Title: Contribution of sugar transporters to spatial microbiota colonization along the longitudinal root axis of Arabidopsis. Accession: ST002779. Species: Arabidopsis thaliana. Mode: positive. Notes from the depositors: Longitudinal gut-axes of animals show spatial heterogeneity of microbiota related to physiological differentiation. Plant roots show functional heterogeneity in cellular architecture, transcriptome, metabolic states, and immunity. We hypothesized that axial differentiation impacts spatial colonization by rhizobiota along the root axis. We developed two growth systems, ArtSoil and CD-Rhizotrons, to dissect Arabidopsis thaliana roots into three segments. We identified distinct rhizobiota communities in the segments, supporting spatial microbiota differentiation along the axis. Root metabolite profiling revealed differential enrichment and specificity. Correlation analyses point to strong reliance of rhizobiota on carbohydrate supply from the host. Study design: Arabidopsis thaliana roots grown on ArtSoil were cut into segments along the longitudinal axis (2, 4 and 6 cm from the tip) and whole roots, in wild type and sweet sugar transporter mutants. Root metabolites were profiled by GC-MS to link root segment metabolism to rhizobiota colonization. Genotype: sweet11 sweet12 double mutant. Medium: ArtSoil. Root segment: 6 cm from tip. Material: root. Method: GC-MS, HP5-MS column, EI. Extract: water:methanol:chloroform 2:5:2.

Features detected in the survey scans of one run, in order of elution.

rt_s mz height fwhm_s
1298 318.1 5.1e3 2
1310 369.1 1.3e3 2
1310 221.0 3.9e3 3
1310 295.0 1.9e3 2
1316 201.0 1.3e3 4
1316 101.0 2.3e3 3
1316 161.0 2.2e3 5
1316 156.0 1.6e3 6
1317 157.0 4.0e3 2
1317 203.0 3.0e3 2
1317 89.0 2.5e3 3
1317 236.0 2.5e3 1
1317 241.0 2.2e3 2
1317 257.0 2.2e3 2
1317 134.0 2.0e3 48
1317 247.0 1.6e3 2
1317 157.9 1.4e3 4
1317 146.0 1.3e3 5
1317 117.0 6.5e3 4
1317 309.1 6.5e3 1
1317 319.2 4.8e3 2
1317 232.0 4.4e3 2
1317 189.0 4.4e3 2
1317 229.1 4.2e3 2
1317 231.0 4.1e3 2
1317 293.1 3.9e3 1
1317 97.0 3.5e3 27
1317 143.0 3.1e3 2
1317 130.0 3.0e3 3
1317 235.0 2.9e3 2
1317 294.1 2.9e3 2
1317 116.0 2.0e3 4
1317 220.0 1.9e3 2
1317 233.0 1.9e3 2
1317 132.0 1.6e3 4
1317 144.9 1.5e3 7
1317 450.2 9.1e3 2
1317 331.1 6.6e3 2
1317 155.0 3.0e3 2
1317 259.0 2.1e3 2
1317 237.0 2.1e3 2
1317 252.0 1.7e3 2
1317 72.0 1.7e3 4
1317 345.0 1.4e3 2
1317 99.0 1.4e3 20
1317 141.0 1.5e3 2
1319 227.1 1.6e3 3
1319 305.1 4.2e3 2
1319 306.1 2.4e3 2
1319 291.1 1.7e3 2
1320 318.1 4.9e3 2
1320 265.0 4.5e3 2
1320 319.1 3.7e3 2
1320 293.1 2.9e3 2
1320 307.1 1.5e3 2
1320 190.0 1.4e3 3
1320 230.1 4.9e3 2
1320 433.2 4.4e3 2
1320 434.2 2.1e3 1
1320 344.0 1.6e3 3
1320 435.2 1.4e3 1
1320 429.1 1.8e3 3
1321 183.0 1.5e3 4
1328 450.1 1.3e3 2
1329 354.1 3.6e3 2
1329 369.1 5.6e3 2
1329 339.0 1.9e3 2
1329 403.0 1.7e3 6
1329 235.0 1.6e3 2
1329 341.0 9.8e3 2
1329 267.0 6.2e3 3
1329 401.0 3.6e3 2
1329 325.0 2.8e3 2
1329 505.1 2.7e3 2
1329 279.0 2.7e3 2
1329 145.0 1.8e3 4
1329 87.0 1.5e3 13
1329 503.1 6.9e3 2
1329 431.1 6.1e3 2
1329 415.1 3.6e3 2
1329 267.9 2.0e3 4
1329 283.0 7.0e3 3
1329 399.0 1.4e3 2
1330 206.0 1.8e3 4
1330 151.0 1.4e3 24
1331 243.1 3.7e3 2
1331 271.1 3.0e3 2
1331 319.1 2.2e3 2
1331 231.0 2.0e3 3
1331 259.0 1.5e3 2
1331 245.0 1.3e3 4
1331 169.0 6.6e3 2
1331 258.0 2.0e3 2
1331 230.1 3.2e3 2
1331 315.0 4.7e3 2
1339 97.0 3.1e3 26
1339 156.0 1.9e3 24
1339 467.4 1.9e3 2
1340 67.0 1.8e3 77
1344 315.1 2.3e3 3
